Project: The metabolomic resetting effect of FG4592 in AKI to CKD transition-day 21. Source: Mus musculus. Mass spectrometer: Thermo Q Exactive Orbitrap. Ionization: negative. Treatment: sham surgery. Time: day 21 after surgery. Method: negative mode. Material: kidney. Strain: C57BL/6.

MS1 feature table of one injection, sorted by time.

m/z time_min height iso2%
316.891 11.71 9.7e4 -
473.039 11.71 9.3e4 -
213.880 11.71 8.5e4 -
500.059 11.71 7.3e4 -
375.219 11.71 6.8e4 -
353.234 11.71 6.8e4 -
438.109 11.71 4.7e4 -
210.931 11.71 3.6e4 -
188.056 11.71 3.6e4 -
232.925 11.71 3.5e4 -
575.053 11.71 3.3e4 -
382.989 11.71 3.2e4 -
424.238 11.71 3.2e4 -
533.006 11.71 3.0e4 -
419.212 11.71 2.9e4 -
351.103 11.71 2.9e4 -
173.828 11.73 4.8e4 -
303.161 11.73 4.0e4 -
313.239 11.73 3.3e4 -
325.203 11.73 3.2e4 -
183.076 11.73 3.1e4 -
377.087 11.73 2.8e4 -
114.055 11.76 4.0e5 -
248.098 11.76 4.0e4 -
121.943 11.76 2.8e4 -
426.147 11.77 4.5e5 -
142.923 11.77 2.6e5 -
449.152 11.77 1.1e5 -
416.118 11.77 9.3e4 -
443.137 11.77 8.4e4 -
198.077 11.77 3.3e4 -
374.020 11.77 3.0e4 -
405.193 11.77 3.7e4 -
88.039 11.78 2.8e5 -
635.267 11.78 1.1e5 -
132.065 11.78 3.1e4 -
136.998 11.80 5.1e5 -
152.034 11.80 4.7e5 -
117.927 11.80 4.2e5 -
283.069 11.80 1.1e5 -
85.028 11.80 3.5e4 -
141.066 11.80 2.7e4 -
251.166 11.81 1.2e5 -
294.180 11.81 5.2e4 -
194.902 11.81 4.7e4 -
241.145 11.81 2.8e4 -
190.051 11.81 2.7e4 -
184.097 11.81 2.7e4 -
389.198 11.82 4.8e4 -
154.014 11.82 2.9e4 -
360.110 11.82 8.9e4 -
547.061 11.82 5.2e4 -
333.091 11.82 3.6e4 -
297.114 11.83 4.5e4 -
515.123 11.83 4.3e4 -
197.118 11.83 3.1e4 -
149.987 11.84 4.1e4 -
134.024 11.84 2.7e4 -
116.024 11.84 2.7e4 -
142.923 11.85 2.6e5 -
161.035 11.85 6.5e4 -
114.935 11.85 5.3e4 -
167.045 11.85 4.6e4 -
542.338 11.85 4.0e4 -
235.954 11.85 2.7e4 -
134.900 11.85 5.0e4 -
293.177 11.86 2.2e5 -
448.275 11.86 5.6e4 -
444.974 11.86 4.6e4 -
172.040 11.86 3.5e4 -
227.067 11.86 3.4e4 -
263.130 11.86 3.2e4 -
138.027 11.86 3.1e4 -
136.998 11.87 5.0e5 -
117.927 11.87 4.3e5 -
253.181 11.87 1.2e5 -
145.086 11.87 3.8e4 -
181.062 11.87 3.0e4 -
423.328 11.87 2.8e4 -
146.965 11.88 4.2e5 -
87.007 11.88 4.2e5 -
130.050 11.88 2.7e5 -
216.013 11.88 5.6e4 -
378.233 11.88 4.3e4 -
189.030 11.88 2.9e4 -
201.906 11.89 9.4e4 -
399.251 11.89 9.1e4 -
169.061 11.89 3.3e4 -
117.927 11.90 4.0e5 -
129.975 11.90 5.6e4 -
213.149 11.90 2.9e4 -
116.933 11.90 2.7e4 -
256.192 11.91 1.2e5 -
295.104 11.91 3.1e4 -
294.832 11.91 2.8e4 -
123.055 11.91 2.8e4 -
382.236 11.92 4.9e4 -
150.000 11.93 4.6e4 -
102.955 11.93 4.4e4 -
195.066 11.93 3.0e4 -
191.034 11.94 2.8e5 -
168.066 11.94 4.1e4 -
153.066 11.94 3.5e4 -
208.082 11.94 2.6e4 -
125.928 11.95 2.8e5 -
249.150 11.95 3.9e4 -
152.001 11.95 3.4e4 -
180.030 11.95 3.4e4 -
199.036 11.95 3.3e4 -
315.895 11.95 3.1e4 -
94.028 11.95 2.7e4 -
368.093 11.95 2.7e4 -
412.968 11.96 3.5e4 -
174.886 11.96 2.6e4 -
221.118 11.97 7.7e4 -
125.899 11.97 5.9e4 -
313.239 11.98 6.0e4 -
255.197 11.98 3.9e4 -
152.071 11.98 2.8e4 -
325.019 11.98 2.7e4 -
247.134 11.99 4.6e4 -
116.923 11.99 3.3e4 -
196.061 11.99 3.2e4 -
116.933 11.99 2.9e4 -
294.208 12.00 3.1e5 -
239.165 12.00 2.5e5 -
237.117 12.00 1.2e5 -
332.191 12.00 4.4e4 -
274.186 12.00 3.3e4 -
116.024 12.00 3.1e4 -
277.145 12.01 2.7e5 -
363.215 12.01 2.2e5 -
336.196 12.01 2.0e5 -
346.224 12.01 1.8e5 -
126.030 12.01 1.5e5 -
270.208 12.01 1.3e5 -
335.224 12.01 8.3e4 -
223.134 12.01 6.6e4 -
149.987 12.01 5.3e4 -
338.193 12.01 5.3e4 -
179.034 12.01 3.6e4 -
180.059 12.01 3.4e4 -
501.059 12.01 3.0e4 -
176.011 12.01 2.9e4 -
267.161 12.01 2.7e4 -
381.233 12.02 2.6e5 -
163.014 12.02 3.7e4 -
127.003 12.02 3.6e4 -
132.056 12.02 3.0e4 -
125.899 12.03 6.3e4 -
330.176 12.05 3.4e4 -
197.118 12.05 3.1e4 -
291.198 12.05 2.8e4 -
140.009 12.05 3.2e4 -
337.090 12.05 2.7e4 -
142.923 12.06 3.4e5 -
118.898 12.06 1.9e5 -
177.030 12.06 3.7e4 -
278.982 12.06 3.1e4 -
167.107 12.06 3.1e4 -
150.889 12.08 3.0e5 -
129.018 12.08 2.5e5 -
96.008 12.08 2.3e5 -
110.023 12.08 8.9e4 -
146.907 12.08 8.4e4 -
125.899 12.08 6.5e4 -
149.988 12.08 5.5e4 -
546.283 12.08 4.2e4 -
151.889 12.08 4.2e4 -
158.911 12.08 3.4e4 -
174.055 12.08 3.3e4 -
453.283 12.08 3.2e4 -
124.050 12.08 3.1e4 -
145.086 12.08 3.1e4 -
362.078 12.08 2.8e4 -
123.901 12.09 1.7e5 -
152.886 12.09 1.1e5 -
120.895 12.09 6.5e4 -
118.040 12.09 6.1e4 -
186.077 12.09 4.2e4 -
273.151 12.09 4.1e4 -
185.118 12.09 3.4e4 -
132.065 12.09 3.2e4 -
208.098 12.09 3.1e4 -
193.061 12.09 2.9e4 -
146.081 12.09 2.8e4 -
345.087 12.09 2.7e4 -
391.214 12.10 3.1e5 -
335.153 12.10 9.5e4 -
671.314 12.10 8.0e4 -
212.999 12.10 5.7e4 -
256.847 12.10 3.8e4 -
150.041 12.10 2.7e4 -
336.985 12.11 1.0e5 -
528.311 12.11 3.9e4 -
148.906 12.11 3.7e4 -
167.931 12.11 3.0e4 -
153.066 12.11 2.9e4 -
674.486 12.11 2.7e4 -
257.083 12.12 2.2e5 -
279.161 12.12 7.0e4 -
299.099 12.12 3.9e4 -
295.104 12.12 3.5e4 -
137.966 12.12 2.8e4 -
119.899 12.12 2.8e4 -
288.986 12.13 1.3e5 -
143.927 12.13 3.2e4 -
192.103 12.14 5.6e4 -
227.165 12.14 4.5e4 -
387.116 12.14 4.5e4 -
209.118 12.14 3.8e4 -
197.045 12.14 2.8e4 -
191.056 12.15 1.1e5 -
347.144 12.15 7.6e4 -
134.899 12.15 6.3e4 -
255.823 12.15 4.1e4 -
307.192 12.15 3.8e4 -
142.923 12.16 2.8e5 -
125.899 12.16 6.6e4 -
152.046 12.16 3.8e4 -
181.062 12.16 3.2e4 -
127.896 12.16 3.2e4 -
208.054 12.16 3.1e4 -
166.993 12.16 2.8e4 -
134.864 12.17 1.2e5 -
176.046 12.17 3.3e4 -
158.081 12.18 5.1e5 -
473.039 12.18 1.1e5 66
257.820 12.18 4.8e4 -
208.082 12.18 3.0e4 -
263.130 12.18 2.7e4 -
613.254 12.19 3.9e5 -
404.249 12.19 1.3e5 -
804.440 12.19 1.3e5 -
500.059 12.19 1.2e5 -
217.854 12.19 1.2e5 -
285.208 12.19 6.4e4 -
424.078 12.19 6.1e4 -
390.233 12.19 5.8e4 -
213.880 12.19 5.6e4 -
159.055 12.19 5.1e4 -
178.843 12.19 4.8e4 -
325.019 12.19 4.4e4 -
283.192 12.19 4.1e4 -
578.221 12.19 4.1e4 -
337.239 12.19 3.6e4 -
281.140 12.19 3.3e4 -
305.098 12.19 3.3e4 -
163.003 12.19 3.2e4 -
181.062 12.19 3.2e4 -
407.088 12.19 3.0e4 -
733.402 12.20 5.2e5 -
331.978 12.20 1.6e5 -
291.161 12.20 1.3e5 -
323.022 12.20 1.2e5 -
632.267 12.20 9.9e4 -
270.208 12.20 8.2e4 -
294.832 12.20 7.1e4 -
424.238 12.20 6.3e4 -
187.051 12.20 4.4e4 -
533.006 12.20 4.3e4 -
166.025 12.20 3.6e4 -
173.828 12.20 3.5e4 -
153.066 12.20 3.1e4 -
138.030 12.23 5.1e4 -
353.980 12.24 3.1e5 -
337.090 12.24 5.0e4 -
156.029 12.24 4.3e4 -
100.039 12.24 3.3e4 -
189.030 12.24 2.8e4 -
142.923 12.26 3.1e5 -
132.867 12.26 2.3e5 -
229.181 12.26 6.6e4 -
255.823 12.26 4.2e4 -
239.129 12.26 3.7e4 -
169.015 12.26 3.4e4 -
109.028 12.26 3.2e4 -
140.009 12.26 3.2e4 -
227.067 12.26 3.0e4 -
310.988 12.27 1.6e5 -
459.038 12.27 7.4e4 -
119.946 12.27 5.2e4 -
326.235 12.27 3.7e4 -
199.134 12.27 2.8e4 -
153.868 12.29 1.5e5 -
392.249 12.29 1.2e5 -
223.082 12.29 6.3e4 -
125.043 12.29 2.7e4 -
97.930 12.30 4.0e4 -
183.076 12.30 3.9e4 -
157.122 12.30 3.7e4 -
253.181 12.30 3.5e4 -
133.923 12.30 3.2e4 -
525.666 12.31 5.7e4 -
251.166 12.31 4.9e4 -
223.046 12.31 4.6e4 -
917.523 12.32 2.9e5 -
395.248 12.32 6.0e4 -
149.987 12.32 5.7e4 -
110.035 12.32 5.4e4 -
528.311 12.32 3.7e4 -
129.975 12.32 3.4e4 -
123.055 12.32 2.7e4 -
513.667 12.33 8.1e4 -
162.982 12.33 3.7e4 -
453.283 12.33 3.5e4 -
116.024 12.33 3.0e4 -
208.098 12.33 2.8e4 -
249.150 12.34 5.7e5 -
545.321 12.34 3.8e5 -
142.923 12.34 3.3e5 -
263.166 12.34 1.8e5 -
575.054 12.34 1.0e5 -
269.140 12.34 4.6e4 -
163.050 12.34 3.6e4 -
492.110 12.34 3.5e4 -
215.129 12.34 3.1e4 -
184.097 12.34 3.1e4 -
134.024 12.34 2.9e4 -
125.023 12.36 1.4e5 -
299.260 12.36 1.1e5 -
134.899 12.36 7.0e4 -
125.899 12.36 6.2e4 -
126.928 12.36 5.7e4 -
845.576 12.36 3.8e4 -
351.103 12.36 2.8e4 -
223.134 12.39 7.0e4 -
351.219 12.39 6.3e4 -
102.955 12.39 3.0e4 -
145.999 12.39 2.9e4 -
377.071 12.41 3.1e5 -
398.267 12.41 2.2e5 -
345.133 12.41 5.9e4 -
118.015 12.41 4.2e4 -
215.033 12.41 3.9e4 -
143.053 12.41 3.9e4 -
187.051 12.41 3.5e4 -
122.032 12.41 3.3e4 -
199.036 12.41 3.0e4 -
145.086 12.41 3.0e4 -
590.348 12.42 3.0e5 -
419.191 12.42 1.1e5 -
349.203 12.42 8.8e4 -
335.224 12.42 7.8e4 -
396.062 12.42 7.3e4 -
238.913 12.42 7.3e4 -
286.081 12.42 4.9e4 -
256.078 12.42 4.7e4 -
546.249 12.42 4.2e4 -
148.906 12.42 4.0e4 -
602.072 12.42 3.9e4 -
150.049 12.42 3.2e4 -
117.018 12.43 3.4e5 -
600.363 12.43 9.8e4 -
614.349 12.43 9.3e4 -
458.289 12.43 9.0e4 -
309.208 12.43 6.8e4 -
153.055 12.43 6.3e4 -
544.104 12.43 5.0e4 -
588.332 12.43 4.1e4 -
192.103 12.43 3.8e4 -
139.050 12.44 5.4e4 -
180.842 12.44 3.9e4 -
146.965 12.45 3.5e5 -
305.083 12.45 2.7e5 -
591.259 12.45 1.4e5 -
431.194 12.45 9.5e4 -
158.045 12.45 4.7e4 -
162.030 12.45 4.5e4 -
142.926 12.45 3.3e4 -
174.055 12.45 3.0e4 -
552.369 12.46 8.8e4 -
591.352 12.46 7.6e4 -
195.810 12.48 2.5e5 -
179.071 12.48 2.3e5 -
241.181 12.48 1.8e5 -
215.051 12.48 1.6e5 -
333.208 12.48 9.2e4 -
317.140 12.48 8.4e4 -
484.304 12.51 4.5e5 -
125.899 12.51 7.0e4 -
134.889 12.51 6.6e4 -
159.056 12.51 3.7e4 -
132.056 12.51 3.5e4 -
195.139 12.53 2.6e5 -
223.134 12.53 2.3e5 -
202.965 12.53 1.3e5 -
155.865 12.53 9.8e4 -
247.134 12.53 6.4e4 -
271.229 12.53 5.1e4 -
504.272 12.53 4.3e4 -
257.078 12.53 3.7e4 -
186.077 12.53 3.4e4 -
109.039 12.53 3.3e4 -
194.082 12.53 3.1e4 -
197.808 12.56 3.0e5 -
338.983 12.56 2.9e5 -
199.805 12.56 1.5e5 -
349.203 12.56 1.0e5 -
118.964 12.56 6.8e4 -
